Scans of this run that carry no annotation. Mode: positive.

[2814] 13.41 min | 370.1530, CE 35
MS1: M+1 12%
# abundant (> 30 %)
208.061
# less abundant (10–30 %)
191.107
# low abundance (≤ 10 %)
352.167

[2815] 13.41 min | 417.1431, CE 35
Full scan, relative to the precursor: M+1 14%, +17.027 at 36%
# abundant (> 30 %)
199.239,219.277,254.949,289.839,298.326,324.793,351.040,399.343,407.860
# less abundant (10–30 %)
170.090,228.043,233.935,237.102,246.170,256.295,263.154,270.137,303.305,305.949,309.134,310.812,326.755,345.403,348.118,352.212,352.879,354.412,361.221,374.191,376.284,381.243,400.375,410.253
# low abundance (≤ 10 %)
144.904,320.655,396.487

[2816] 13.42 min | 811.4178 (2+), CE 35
# abundant (> 30 %)
680.355,736.918
# less abundant (10–30 %)
666.652,722.932,788.455,1165.547
# low abundance (≤ 10 %)
665.849,681.378,728.042,737.842,793.174,793.885,802.150,994.389,995.525,1065.533,1066.480,1067.540,1164.591,1166.543,1221.571,1222.446

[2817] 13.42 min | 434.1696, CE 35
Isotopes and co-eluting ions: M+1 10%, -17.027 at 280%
# abundant (> 30 %)
135.160,254.943,271.996,313.089,324.962,416.752
# less abundant (10–30 %)
133.120,151.103,284.077,415.982
# low abundance (≤ 10 %)
145.101,147.182,162.860,179.100,181.049,231.215,236.974,254.258,271.025,288.844,301.159,398.158,399.014,401.116,406.158

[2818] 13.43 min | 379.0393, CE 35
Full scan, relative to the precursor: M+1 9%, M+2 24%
# abundant (> 30 %)
310.976
# less abundant (10–30 %)
309.989

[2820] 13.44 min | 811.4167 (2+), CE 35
# abundant (> 30 %)
680.245,736.828
# less abundant (10–30 %)
666.182,680.995,722.825,737.605,788.512,1164.534,1165.495
# low abundance (≤ 10 %)
308.196,421.133,456.220,609.342,666.917,672.073,723.490,727.827,728.560,793.110,793.887,802.512,994.454,995.477,996.481,1065.415,1066.421,1166.540,1221.584,1222.575,1223.485,1359.670

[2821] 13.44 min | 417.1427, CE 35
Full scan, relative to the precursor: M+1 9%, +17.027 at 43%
# abundant (> 30 %)
255.211,324.739,330.932,371.226,373.251,375.101,387.285,393.355,399.128,400.844,405.271,407.368,408.147
# less abundant (10–30 %)
194.922,230.182,231.117,241.019,244.204,249.271,288.932,298.354,309.223,312.312,313.855,325.653,327.346,343.420,348.950,356.944,368.252,385.309
# low abundance (≤ 10 %)
134.160,251.044,284.792,350.771,354.881

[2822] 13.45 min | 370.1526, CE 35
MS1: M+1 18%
# abundant (> 30 %)
208.123
# less abundant (10–30 %)
191.083
# low abundance (≤ 10 %)
352.162

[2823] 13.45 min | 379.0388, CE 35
# abundant (> 30 %)
310.001,310.973

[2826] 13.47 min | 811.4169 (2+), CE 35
# abundant (> 30 %)
680.173,736.780,737.484
# less abundant (10–30 %)
666.209,680.917,788.514,1165.463
# low abundance (≤ 10 %)
308.303,667.067,671.635,722.844,723.481,728.128,793.578,794.374,801.889,802.530,994.404,995.473,1065.475,1066.488,1164.496,1166.470,1221.565,1222.555,1223.481

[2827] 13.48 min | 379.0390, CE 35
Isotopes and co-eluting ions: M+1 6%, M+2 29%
# abundant (> 30 %)
310.951
# less abundant (10–30 %)
309.971

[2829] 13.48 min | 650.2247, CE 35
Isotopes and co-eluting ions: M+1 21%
# abundant (> 30 %)
308.164,487.965
# low abundance (≤ 10 %)
233.173,310.138,358.995,470.126,521.151

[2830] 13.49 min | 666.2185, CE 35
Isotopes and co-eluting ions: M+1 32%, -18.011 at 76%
# abundant (> 30 %)
486.043,648.037
# low abundance (≤ 10 %)
308.174,339.105

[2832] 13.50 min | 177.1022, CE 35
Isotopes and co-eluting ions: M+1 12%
# abundant (> 30 %)
160.103

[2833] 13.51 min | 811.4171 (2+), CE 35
# abundant (> 30 %)
680.243,736.775,737.560
# less abundant (10–30 %)
666.205,681.022,722.755,788.576,1165.538
# low abundance (≤ 10 %)
666.993,723.598,727.974,793.271,794.038,802.202,994.702,995.630,1065.428,1066.499,1067.539,1164.469,1166.509,1221.491,1222.585,1223.564

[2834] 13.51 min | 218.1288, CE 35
# abundant (> 30 %)
200.087,202.198,206.258,212.114
# less abundant (10–30 %)
165.170,172.225,174.018,177.032,190.095,196.854,201.176,207.167
# low abundance (≤ 10 %)
119.027,123.990,126.026,148.079,152.154,156.165,158.005,160.062,187.916,208.888

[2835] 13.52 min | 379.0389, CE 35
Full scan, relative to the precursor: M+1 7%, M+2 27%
# abundant (> 30 %)
310.956
# less abundant (10–30 %)
309.957

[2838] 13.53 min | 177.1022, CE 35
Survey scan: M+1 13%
# abundant (> 30 %)
160.104

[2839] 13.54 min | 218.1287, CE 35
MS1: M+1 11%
# abundant (> 30 %)
200.103,212.049
# less abundant (10–30 %)
171.177,177.108,178.119,189.996
# low abundance (≤ 10 %)
114.090,119.057,125.929,156.133,165.025,174.127,182.233,187.141,188.967,194.901,196.779,200.865,202.018,209.062,209.884,216.067

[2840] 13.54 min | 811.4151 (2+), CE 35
# abundant (> 30 %)
680.389,736.987
# less abundant (10–30 %)
722.942,788.520,1165.514
# low abundance (≤ 10 %)
666.204,666.925,671.487,681.458,727.717,728.581,789.444,793.688,794.682,802.352,994.438,1065.523,1066.536,1164.542,1166.576,1222.552,1223.554

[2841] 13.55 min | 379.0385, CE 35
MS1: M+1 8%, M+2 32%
# abundant (> 30 %)
310.939
# less abundant (10–30 %)
309.927

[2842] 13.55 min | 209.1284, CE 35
# abundant (> 30 %)
192.145
# low abundance (≤ 10 %)
72.176

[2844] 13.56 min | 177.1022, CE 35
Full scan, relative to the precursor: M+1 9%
# abundant (> 30 %)
160.129

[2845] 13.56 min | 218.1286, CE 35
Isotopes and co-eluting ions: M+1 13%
# abundant (> 30 %)
177.162,179.222,186.193,200.190,209.139,211.797
# less abundant (10–30 %)
79.081,119.123,146.036,156.015,165.063,170.050,172.109,173.183,188.035,190.107,195.049,204.093
# low abundance (≤ 10 %)
118.118,121.943,129.129,136.065,139.029,144.115,155.077,159.096,174.215,174.959,176.093,184.032

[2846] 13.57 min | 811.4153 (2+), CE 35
# abundant (> 30 %)
680.261,736.911
# less abundant (10–30 %)
681.027,788.369,1165.556
# low abundance (≤ 10 %)
308.216,666.130,666.910,722.797,723.475,737.877,789.074,793.629,794.460,994.425,995.419,996.526,1065.458,1066.516,1067.357,1164.485,1166.654,1221.557,1222.558,1223.709

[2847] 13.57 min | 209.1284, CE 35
# abundant (> 30 %)
192.095
# low abundance (≤ 10 %)
72.096

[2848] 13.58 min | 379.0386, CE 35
# abundant (> 30 %)
311.041
# less abundant (10–30 %)
309.969

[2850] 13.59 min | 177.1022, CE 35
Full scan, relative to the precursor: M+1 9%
# abundant (> 30 %)
160.124

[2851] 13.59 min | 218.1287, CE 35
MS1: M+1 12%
# abundant (> 30 %)
200.233,212.103
# less abundant (10–30 %)
171.145,172.087,174.137,176.028,177.044,187.997,190.030
# low abundance (≤ 10 %)
72.099,122.085,127.159,135.897,146.061,172.799,194.882

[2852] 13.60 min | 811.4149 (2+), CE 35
# abundant (> 30 %)
680.199,736.730,737.477
# less abundant (10–30 %)
666.283,681.006,722.824,788.513,1165.516
# low abundance (≤ 10 %)
308.367,439.229,667.105,723.487,728.186,793.358,794.077,802.360,994.429,995.429,1065.382,1066.451,1164.459,1166.608,1221.724,1222.556,1223.487,1359.699

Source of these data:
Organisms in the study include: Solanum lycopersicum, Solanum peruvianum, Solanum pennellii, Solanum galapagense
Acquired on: LTQ-FT (Thermo Fisher Scientific)
Sample: organism: Solanum galapagense; tissue: fruit; cultivar: LA1408
Project: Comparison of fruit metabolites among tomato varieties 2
